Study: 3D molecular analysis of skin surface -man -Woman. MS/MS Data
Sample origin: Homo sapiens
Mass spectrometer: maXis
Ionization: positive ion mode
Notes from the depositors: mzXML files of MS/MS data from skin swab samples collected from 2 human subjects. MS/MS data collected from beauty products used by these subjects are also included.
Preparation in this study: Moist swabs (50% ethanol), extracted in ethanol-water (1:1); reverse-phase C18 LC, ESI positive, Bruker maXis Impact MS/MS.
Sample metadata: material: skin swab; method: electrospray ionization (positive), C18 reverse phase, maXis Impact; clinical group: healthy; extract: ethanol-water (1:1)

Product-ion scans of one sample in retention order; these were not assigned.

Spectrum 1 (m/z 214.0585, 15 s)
110.046 84
125.950 29
148.946 67
151.968 59
155.993 72
156.035 82
159.982 64
166.942 82
167.854 75
173.991 100
195.113 74
196.009 82
196.048 10
196.951 61
197.007 89
201.154 43

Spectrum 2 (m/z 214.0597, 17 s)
111.082 53
153.067 100
153.977 55
159.031 45
168.089 83
170.074 89
171.095 47
183.131 62

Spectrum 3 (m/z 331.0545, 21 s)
132.103 12
136.059 11
149.053 10
153.027 14
165.054 12
166.094 12
181.021 12
209.164 14
225.051 14
239.000 10
240.029 11
242.152 11
243.010 11
246.116 15
250.085 13
270.023 14
296.188 10
331.052 100

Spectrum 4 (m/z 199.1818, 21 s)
100.076 18
114.091 17
124.116 17
124.960 18
131.020 22
132.024 18
139.009 17
140.130 16
141.112 15
141.137 19
142.117 18
153.964 12
159.015 16
160.134 16
183.038 18
183.097 12
197.161 17
199.181 100

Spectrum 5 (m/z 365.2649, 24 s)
116.110 16
131.070 20
132.102 18
139.051 21
142.121 17
144.958 15
160.132 29
164.921 15
183.067 20
232.155 15
233.156 17
247.229 26
270.135 19
270.161 19
306.096 15
317.148 20
350.849 24
365.265 100

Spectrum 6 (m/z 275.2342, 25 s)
101.914 5
107.120 5
130.083 36
140.930 33
142.120 60
145.904 8
160.139 31
161.107 13
169.012 39
177.995 28
199.990 54
219.138 40
250.299 37
257.162 35
260.122 12
273.175 31
275.231 100

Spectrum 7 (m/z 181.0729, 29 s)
97.072 52
106.059 54
110.073 46
118.044 46
124.016 49
124.047 72
129.111 75
136.082 56
137.082 47
137.117 74
144.996 44
155.067 42
162.079 54
163.063 48
165.051 56
165.092 21
179.157 72
181.073 100

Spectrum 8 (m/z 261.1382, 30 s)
90.121 49
109.063 64
114.054 57
131.008 99
132.093 61
132.109 49
166.987 53
185.125 51
191.055 53
197.131 51
197.142 62
198.126 64
202.919 53
204.083 52
223.047 65
243.143 100
244.134 64
259.035 60

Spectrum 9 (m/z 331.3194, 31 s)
112.918 28
135.104 87
142.121 90
148.997 100
150.055 70
151.098 90
178.003 39
237.998 69
312.856 36
313.192 39
313.240 70
314.164 41
314.202 54
314.266 77
315.170 87
316.128 90
316.153 62
329.200 75

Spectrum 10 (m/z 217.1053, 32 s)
78.983 9
79.110 6
114.090 6
116.069 7
120.911 6
127.033 6
132.099 14
149.053 8
166.813 7
172.040 8
173.124 7
176.116 7
177.001 10
181.126 7
187.930 7
199.136 8
212.066 6
217.105 100

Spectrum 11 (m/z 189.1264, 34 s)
110.974 34
113.127 29
120.089 63
121.027 49
121.082 35
130.993 38
141.100 46
143.117 53
148.034 58
153.074 57
153.093 49
168.976 35
170.012 64
171.107 41
177.011 46
177.032 36
187.139 40
189.123 100

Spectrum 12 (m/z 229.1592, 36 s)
96.990 15
100.931 18
119.034 26
128.951 18
136.975 23
150.995 15
170.997 16
173.051 18
182.061 21
183.108 25
186.949 15
195.043 19
209.062 41
212.087 19
212.162 18
214.103 16
215.994 14
229.157 100
